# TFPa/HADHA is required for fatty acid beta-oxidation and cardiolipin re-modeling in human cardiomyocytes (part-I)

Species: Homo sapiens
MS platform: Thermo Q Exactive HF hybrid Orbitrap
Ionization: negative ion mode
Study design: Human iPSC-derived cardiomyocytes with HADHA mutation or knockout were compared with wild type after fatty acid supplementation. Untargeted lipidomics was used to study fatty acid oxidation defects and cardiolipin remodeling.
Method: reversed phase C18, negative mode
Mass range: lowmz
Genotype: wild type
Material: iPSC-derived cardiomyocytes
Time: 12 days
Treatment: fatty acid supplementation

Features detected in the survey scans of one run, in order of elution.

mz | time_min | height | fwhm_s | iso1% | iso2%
313.0784 | 7.50 | 1.9e5 | 2 | - | -
305.0236 | 7.50 | 1.7e5 | 2 | - | -
134.8935 | 7.50 | 1.5e5 | 3 | - | -
778.5906 | 7.50 | 1.4e5 | 3 | - | -
705.5540 | 7.50 | 1.2e5 | 3 | - | -
369.1591 | 7.50 | 1.2e5 | 3 | - | -
676.6258 | 7.51 | 7.6e5 | 4 | 63 | 15
208.3540 | 7.51 | 1.3e5 | 5 | - | -
379.2796 | 7.52 | 1.3e5 | 2 | - | -
690.6415 | 7.53 | 9.7e5 | 5 | - | -
788.5466 | 7.53 | 1.3e5 | 16 | - | -
116.9276 | 7.54 | 1.2e6 | 3 | - | -
664.6259 | 7.54 | 9.5e5 | 5 | 52 | -
650.6101 | 7.54 | 8.5e5 | 4 | 44 | 13
640.5812 | 7.54 | 3.7e5 | 4 | 40 | 36
116.9713 | 7.54 | 3.1e5 | 50 | - | -
790.6032 | 7.54 | 2.3e5 | 3 | 59 | -
764.5877 | 7.54 | 2.1e5 | 5 | 44 | -
121.9429 | 7.54 | 1.3e5 | 11 | - | -
112.9844 | 7.55 | 6.0e5 | 9 | - | -
276.9917 | 7.55 | 2.0e5 | 47 | - | -
212.0151 | 7.56 | 5.1e5 | 2 | - | -
215.8976 | 7.56 | 1.3e5 | 11 | - | -
577.4154 | 7.58 | 1.5e5 | 2 | - | -
212.1292 | 7.60 | 7.7e5 | 5 | - | -
212.0214 | 7.60 | 5.2e5 | 3 | - | -
212.0148 | 7.61 | 4.8e5 | 1 | - | -
146.9649 | 7.62 | 1.1e6 | 12 | - | -
465.4678 | 7.62 | 8.9e5 | 5 | 36 | 4
158.9382 | 7.62 | 1.8e5 | 5 | - | -
112.9844 | 7.63 | 6.3e5 | 3 | - | -
216.9335 | 7.63 | 1.2e5 | 9 | - | -
212.0967 | 7.64 | 1.4e5 | 12 | - | -
143.9904 | 7.66 | 2.0e5 | 39 | - | -
784.6242 | 7.67 | 2.1e5 | 8 | 57 | -
212.1321 | 7.67 | 7.9e5 | 23 | 10 | -
211.2303 | 7.68 | 1.3e5 | 5 | - | -
212.0151 | 7.69 | 6.6e5 | 3 | 11 | -
112.9844 | 7.69 | 6.0e5 | 4 | - | -
212.0524 | 7.69 | 1.3e5 | 6 | - | -
694.6362 | 7.70 | 2.1e5 | 4 | - | -
711.6265 | 7.70 | 1.5e5 | 4 | 48 | -
208.3500 | 7.70 | 1.2e5 | 10 | - | -
212.9244 | 7.71 | 1.6e5 | 5 | - | -
684.6084 | 7.71 | 1.4e5 | 5 | - | -
708.6520 | 7.72 | 2.7e5 | 5 | 40 | -
160.9786 | 7.72 | 1.5e5 | 18 | - | -
810.6403 | 7.72 | 1.5e5 | 3 | 54 | -
668.6212 | 7.72 | 1.5e5 | 3 | - | -
420.3231 | 7.72 | 1.4e5 | 5 | - | -
101.9325 | 7.73 | 1.1e6 | 30 | - | -
665.6213 | 7.73 | 1.0e6 | 3 | 49 | 12
679.6368 | 7.73 | 9.8e5 | 3 | 52 | 16
106.0398 | 7.73 | 5.4e5 | 266 | - | -
159.9780 | 7.73 | 3.6e5 | 55 | - | -
139.0059 | 7.73 | 3.4e5 | 10 | - | -
102.9307 | 7.73 | 3.1e5 | 51 | - | -
779.5988 | 7.73 | 2.4e5 | 4 | 62 | -
682.6109 | 7.73 | 2.4e5 | 4 | 49 | -
655.5924 | 7.73 | 2.0e5 | 5 | 49 | 42
298.1301 | 7.73 | 1.8e5 | 9 | - | -
507.3750 | 7.73 | 1.7e5 | 8 | - | -
619.4623 | 7.73 | 1.7e5 | 5 | 62 | -
819.6413 | 7.73 | 1.7e5 | 4 | 46 | 17
434.3385 | 7.73 | 1.6e5 | 5 | - | -
682.6385 | 7.73 | 1.4e5 | 3 | - | -
359.1534 | 7.73 | 1.4e5 | 6 | - | -
344.9792 | 7.73 | 1.4e5 | 9 | - | -
658.5923 | 7.73 | 1.3e5 | 2 | - | -
577.4150 | 7.73 | 1.3e5 | 4 | - | -
733.6003 | 7.73 | 1.3e5 | 3 | - | -
339.2001 | 7.73 | 1.2e5 | 5 | - | -
405.3043 | 7.73 | 1.2e5 | 6 | - | -
129.9746 | 7.73 | 1.2e5 | 16 | - | -
788.5465 | 7.73 | 1.2e5 | 3 | - | -
605.4470 | 7.73 | 1.2e5 | 5 | 32 | -
121.9428 | 7.74 | 1.4e5 | 4 | - | -
158.9381 | 7.74 | 2.3e5 | 8 | - | -
383.1747 | 7.75 | 1.2e5 | 4 | - | -
127.0365 | 7.75 | 1.2e5 | 23 | - | -
119.0239 | 7.76 | 2.3e5 | 137 | - | -
121.0283 | 7.76 | 1.2e5 | 18 | - | -
212.9259 | 7.77 | 1.7e5 | 4 | - | -
116.9276 | 7.77 | 1.1e6 | 3 | - | -
141.0183 | 7.78 | 1.3e5 | 13 | - | -
212.1001 | 7.78 | 1.2e5 | 9 | - | -
139.0059 | 7.79 | 3.7e5 | 8 | - | -
116.9197 | 7.79 | 2.8e5 | 55 | - | -
702.6186 | 7.79 | 2.0e5 | 4 | 64 | 40
726.6635 | 7.79 | 1.8e5 | 5 | - | -
481.3308 | 7.79 | 1.8e5 | 4 | 40 | 41
826.6261 | 7.79 | 1.5e5 | 3 | 25 | -
141.0522 | 7.80 | 1.3e5 | 32 | - | -
156.9899 | 7.80 | 1.2e5 | 4 | - | -
670.5919 | 7.81 | 2.1e5 | 5 | - | -
370.2440 | 7.81 | 1.5e5 | 24 | - | -
112.9844 | 7.82 | 6.9e5 | 8 | - | -
212.1284 | 7.82 | 6.9e5 | 4 | - | -
694.6364 | 7.82 | 2.3e5 | 5 | 45 | -
794.5990 | 7.82 | 1.3e5 | 4 | - | -
